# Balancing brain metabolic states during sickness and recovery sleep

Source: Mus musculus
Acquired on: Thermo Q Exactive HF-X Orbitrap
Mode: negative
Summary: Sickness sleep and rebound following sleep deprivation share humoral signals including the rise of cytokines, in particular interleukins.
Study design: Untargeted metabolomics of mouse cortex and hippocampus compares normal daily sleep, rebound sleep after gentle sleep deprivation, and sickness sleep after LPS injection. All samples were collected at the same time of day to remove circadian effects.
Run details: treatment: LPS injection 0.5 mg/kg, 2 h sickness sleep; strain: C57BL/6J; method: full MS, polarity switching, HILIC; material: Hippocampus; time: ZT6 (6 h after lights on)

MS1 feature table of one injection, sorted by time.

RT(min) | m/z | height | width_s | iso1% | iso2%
8.59 | 88.0403 | 1.2e6 | 4 | 8 | -
8.59 | 506.1246 | 9.0e5 | 8 | - | -
8.59 | 123.6061 | 4.9e5 | 7 | - | -
8.61 | 125.0065 | 4.3e6 | 6 | - | -
8.61 | 138.0195 | 3.7e6 | 6 | - | -
8.61 | 87.0450 | 3.7e6 | 17 | - | -
8.61 | 130.0617 | 1.8e6 | 6 | - | -
8.61 | 181.0270 | 1.1e6 | 9 | - | -
8.61 | 125.0006 | 1.1e6 | 9 | - | -
8.61 | 124.0115 | 1.0e6 | 12 | - | -
8.61 | 631.1398 | 6.5e5 | 8 | 16 | -
8.61 | 167.0113 | 4.5e5 | 8 | - | -
8.61 | 127.0062 | 4.3e5 | 4 | - | -
8.61 | 756.1551 | 4.0e5 | 9 | - | -
8.61 | 230.0194 | 3.6e5 | 10 | - | -
8.61 | 428.1088 | 3.3e5 | 7 | - | -
8.63 | 93.0345 | 3.9e6 | 7 | - | -
8.63 | 219.1752 | 3.6e6 | 13 | - | -
8.63 | 226.0484 | 3.4e6 | 10 | 7 | -
8.63 | 96.9695 | 1.9e6 | 4 | - | -
8.63 | 152.9956 | 1.2e6 | 10 | - | -
8.63 | 316.0340 | 4.2e5 | 13 | - | -
8.63 | 254.0338 | 3.8e5 | 11 | - | -
8.64 | 242.0798 | 6.3e5 | 10 | - | -
8.66 | 112.0515 | 2.0e6 | 7 | - | -
8.66 | 80.9746 | 1.1e6 | 29 | - | -
8.68 | 471.0702 | 2.9e6 | 6 | 13 | 3
8.68 | 387.1648 | 2.7e6 | 6 | 12 | -
8.68 | 78.9587 | 1.3e6 | 4 | - | -
8.68 | 76.9700 | 7.6e5 | 13 | - | -
8.70 | 195.0508 | 1.3e6 | 13 | - | -
8.70 | 134.0469 | 4.0e5 | 3 | - | -
8.72 | 125.0176 | 8.9e5 | 8 | - | -
8.72 | 202.0719 | 7.8e5 | 10 | - | -
8.72 | 130.0517 | 6.5e5 | 4 | - | -
8.74 | 93.0344 | 4.1e6 | 9 | - | -
8.74 | 87.0451 | 3.1e6 | 6 | - | -
8.74 | 110.9851 | 2.2e6 | 4 | - | -
8.74 | 346.0652 | 1.4e6 | 6 | 9 | -
8.74 | 654.3406 | 3.6e5 | 9 | - | -
8.76 | 392.2010 | 1.6e6 | 8 | 16 | -
8.76 | 92.0474 | 9.0e5 | 9 | - | -
8.76 | 96.0202 | 6.6e5 | 8 | - | -
8.76 | 341.1497 | 4.8e5 | 13 | - | -
8.78 | 347.0529 | 3.2e6 | 9 | - | -
8.78 | 131.0590 | 1.7e6 | 8 | - | -
8.78 | 86.5149 | 1.7e6 | 9 | - | -
8.78 | 86.5157 | 1.3e6 | 9 | - | -
8.78 | 477.1251 | 8.6e5 | 7 | 15 | -
8.78 | 608.1951 | 7.3e5 | 9 | 22 | -
8.78 | 283.1135 | 6.3e5 | 11 | - | -
8.78 | 331.5550 | 5.5e5 | 9 | 24 | -
8.78 | 152.0440 | 3.0e5 | 12 | - | -
8.79 | 78.9590 | 3.8e6 | 7 | - | -
8.79 | 693.1195 | 1.8e6 | 10 | 24 | 7
8.79 | 166.9935 | 1.2e6 | 57 | - | -
8.79 | 253.1305 | 5.7e5 | 8 | - | -
8.79 | 130.0659 | 4.9e5 | 9 | - | -
8.79 | 739.2648 | 3.0e5 | 8 | - | -
8.79 | 249.0549 | 2.9e5 | 7 | - | -
8.81 | 93.0012 | 8.8e5 | 233 | - | -
8.81 | 161.0453 | 8.4e5 | 6 | - | -
8.81 | 130.0504 | 8.3e5 | 4 | - | -
8.81 | 346.0015 | 7.5e5 | 8 | 12 | -
8.81 | 664.1183 | 6.8e5 | 9 | 28 | -
8.81 | 346.0718 | 5.4e5 | 10 | - | -
8.81 | 130.0749 | 3.8e5 | 7 | - | -
8.81 | 424.0329 | 3.2e5 | 11 | - | -
8.83 | 219.1753 | 3.6e6 | 4 | - | -
8.83 | 272.0887 | 1.4e6 | 3 | - | -
8.83 | 242.0546 | 3.6e5 | 10 | - | -
8.83 | 75.0087 | 3.2e5 | 92 | - | -
8.85 | 138.0195 | 3.7e6 | 26 | - | -
8.85 | 87.0451 | 3.2e6 | 9 | - | -
8.85 | 153.0360 | 7.2e5 | 4 | - | -
8.85 | 458.0483 | 4.2e5 | 8 | - | -
8.87 | 143.1076 | 3.5e6 | 36 | - | -
8.87 | 653.1402 | 2.1e6 | 7 | 24 | -
8.87 | 87.0087 | 1.8e6 | 4 | - | -
8.87 | 127.0512 | 1.2e6 | 8 | - | -
8.87 | 793.1720 | 5.3e5 | 4 | 27 | -
8.89 | 80.9746 | 2.3e6 | 6 | - | -
8.89 | 146.0457 | 1.0e6 | 4 | - | -
8.89 | 302.0994 | 3.9e5 | 9 | - | -
8.89 | 108.0124 | 3.5e5 | 8 | - | -
8.91 | 418.0689 | 7.4e5 | 8 | 12 | -
8.91 | 143.0460 | 5.9e5 | 6 | - | -
8.91 | 498.1035 | 3.0e5 | 8 | - | -
8.92 | 153.5324 | 1.3e6 | 8 | - | -
8.92 | 306.0629 | 8.2e5 | 9 | - | -
8.92 | 177.0338 | 4.7e5 | 10 | - | -
8.92 | 260.0887 | 3.4e5 | 10 | - | -
8.92 | 76.7708 | 3.3e5 | 11 | - | -
8.92 | 126.0307 | 3.3e5 | 18 | - | -
8.92 | 153.0668 | 3.0e5 | 8 | - | -
8.94 | 102.0559 | 1.4e6 | 9 | - | -
8.94 | 431.0907 | 1.4e6 | 8 | 10 | -
8.94 | 172.9578 | 9.1e5 | 6 | - | -
8.94 | 969.1868 | 7.9e5 | 9 | 32 | -
8.94 | 106.0410 | 6.5e5 | 6 | - | -
8.94 | 406.0015 | 5.5e5 | 6 | - | -
8.94 | 109.0406 | 4.6e5 | 9 | - | -
8.94 | 169.0869 | 3.9e5 | 65 | - | -
8.96 | 613.1605 | 2.7e6 | 8 | 22 | 8
8.96 | 76.5200 | 2.6e6 | 7 | - | -
8.96 | 307.0743 | 2.6e6 | 10 | - | -
8.96 | 76.5207 | 2.2e6 | 9 | - | -
8.96 | 288.0658 | 1.8e6 | 9 | 13 | -
8.96 | 254.0781 | 1.3e6 | 10 | 12 | -
8.96 | 84.0090 | 1.3e6 | 11 | - | -
8.96 | 228.0989 | 9.0e5 | 10 | 13 | -
8.96 | 218.0668 | 8.7e5 | 8 | - | -
8.96 | 388.0582 | 8.1e5 | 8 | - | -
8.96 | 143.0462 | 7.7e5 | 6 | - | -
8.96 | 210.0883 | 7.6e5 | 10 | - | -
8.96 | 160.0072 | 5.9e5 | 10 | - | -
8.96 | 135.5406 | 4.8e5 | 10 | - | -
8.96 | 129.5406 | 4.1e5 | 9 | - | -
8.96 | 99.0450 | 3.4e5 | 21 | - | -
8.96 | 115.9206 | 2.9e5 | 9 | - | -
8.96 | 197.0566 | 2.9e5 | 7 | - | -
8.98 | 121.0293 | 4.2e6 | 12 | - | -
8.98 | 121.0406 | 6.5e5 | 16 | - | -
8.98 | 227.0438 | 6.5e5 | 6 | - | -
8.98 | 286.0599 | 4.5e5 | 11 | - | -
8.98 | 408.0112 | 3.8e5 | 7 | - | -
8.98 | 167.0436 | 3.7e5 | 8 | - | -
9.00 | 174.9565 | 3.5e6 | 15 | - | -
9.00 | 219.1752 | 3.5e6 | 17 | - | -
9.00 | 306.1219 | 1.1e6 | 12 | - | -
9.00 | 306.0351 | 9.5e5 | 13 | - | -
9.00 | 291.1310 | 8.3e5 | 7 | - | -
9.00 | 125.0355 | 6.1e5 | 9 | - | -
9.00 | 635.1425 | 5.1e5 | 9 | - | -
9.02 | 129.0919 | 2.5e6 | 11 | - | -
9.02 | 101.0719 | 9.2e5 | 9 | - | -
9.02 | 482.0401 | 4.1e5 | 13 | - | -
9.02 | 410.0498 | 3.9e5 | 8 | - | -
9.02 | 314.0965 | 3.4e5 | 7 | - | -
9.02 | 107.0249 | 2.9e5 | 10 | - | -
9.02 | 281.0448 | 2.9e5 | 7 | - | -
9.04 | 145.0513 | 5.4e5 | 6 | - | -
9.04 | 292.1149 | 3.1e5 | 6 | - | -
9.04 | 344.0321 | 2.9e5 | 12 | - | -
9.05 | 131.0460 | 2.0e6 | 9 | - | -
9.05 | 328.0582 | 2.0e6 | 13 | 16 | -
9.05 | 145.0673 | 4.2e5 | 10 | - | -
9.05 | 487.1779 | 3.5e5 | 7 | - | -
9.07 | 87.0450 | 3.2e6 | 7 | - | -
9.07 | 263.0089 | 3.1e6 | 9 | - | -
9.07 | 131.0007 | 1.5e6 | 7 | - | -
9.07 | 250.0193 | 7.3e5 | 9 | - | -
9.07 | 144.0666 | 6.6e5 | 9 | - | -
9.07 | 145.5330 | 6.3e5 | 10 | - | -
9.07 | 234.9232 | 5.4e5 | 10 | - | -
9.09 | 101.0606 | 4.3e6 | 8 | 5 | 47
9.09 | 293.0989 | 1.6e6 | 7 | 13 | 10
9.09 | 231.0620 | 1.1e6 | 9 | - | -
9.09 | 146.5610 | 6.2e5 | 10 | - | -
9.09 | 349.0184 | 5.8e5 | 8 | - | -
9.09 | 199.0375 | 4.3e5 | 10 | - | -
9.09 | 151.0559 | 3.4e5 | 7 | - | -
9.09 | 155.1075 | 2.8e5 | 9 | - | -
9.11 | 341.1086 | 4.4e6 | 9 | 11 | -
9.11 | 315.0808 | 2.9e6 | 8 | 17 | -
9.11 | 147.0427 | 2.5e6 | 10 | 6 | -
9.11 | 488.1619 | 2.4e6 | 7 | 23 | -
9.11 | 168.0276 | 8.2e5 | 11 | - | -
9.11 | 357.1335 | 7.3e5 | 8 | - | -
9.11 | 174.8986 | 6.0e5 | 23 | - | -
9.11 | 365.1351 | 5.9e5 | 9 | - | -
9.11 | 327.9966 | 5.3e5 | 9 | - | -
9.11 | 331.0547 | 5.1e5 | 7 | - | -
9.11 | 107.0663 | 4.8e5 | 9 | - | -
9.11 | 245.9709 | 4.8e5 | 11 | - | -
9.11 | 134.0490 | 4.7e5 | 8 | - | -
9.11 | 133.0868 | 3.2e5 | 11 | - | -
9.11 | 100.0403 | 3.0e5 | 17 | - | -
9.13 | 96.9695 | 2.0e6 | 26 | - | -
9.13 | 146.0503 | 2.0e6 | 9 | - | -
9.13 | 146.0401 | 9.4e5 | 10 | - | -
9.13 | 146.0388 | 8.5e5 | 9 | - | -
9.13 | 146.0527 | 6.9e5 | 10 | - | -
9.13 | 146.0784 | 6.5e5 | 9 | - | -
9.13 | 128.0233 | 4.6e5 | 12 | - | -
9.13 | 128.0323 | 3.9e5 | 8 | - | -
9.13 | 128.0475 | 3.0e5 | 16 | - | -
9.15 | 146.0427 | 2.5e6 | 6 | - | -
9.15 | 146.0327 | 1.5e6 | 11 | - | -
9.15 | 250.0096 | 1.3e6 | 7 | - | -
9.15 | 182.0585 | 1.2e6 | 3 | - | -
9.15 | 261.0725 | 7.9e5 | 7 | - | -
9.15 | 172.9007 | 5.3e5 | 29 | - | -
9.15 | 251.9733 | 5.3e5 | 6 | - | -
9.15 | 146.0767 | 3.9e5 | 12 | - | -
9.15 | 128.0381 | 3.5e5 | 12 | - | -
9.17 | 93.0344 | 4.3e6 | 18 | - | -
9.17 | 423.0908 | 4.0e6 | 7 | 13 | -
9.17 | 138.0195 | 3.8e6 | 19 | - | -
9.17 | 129.0919 | 2.5e6 | 9 | - | -
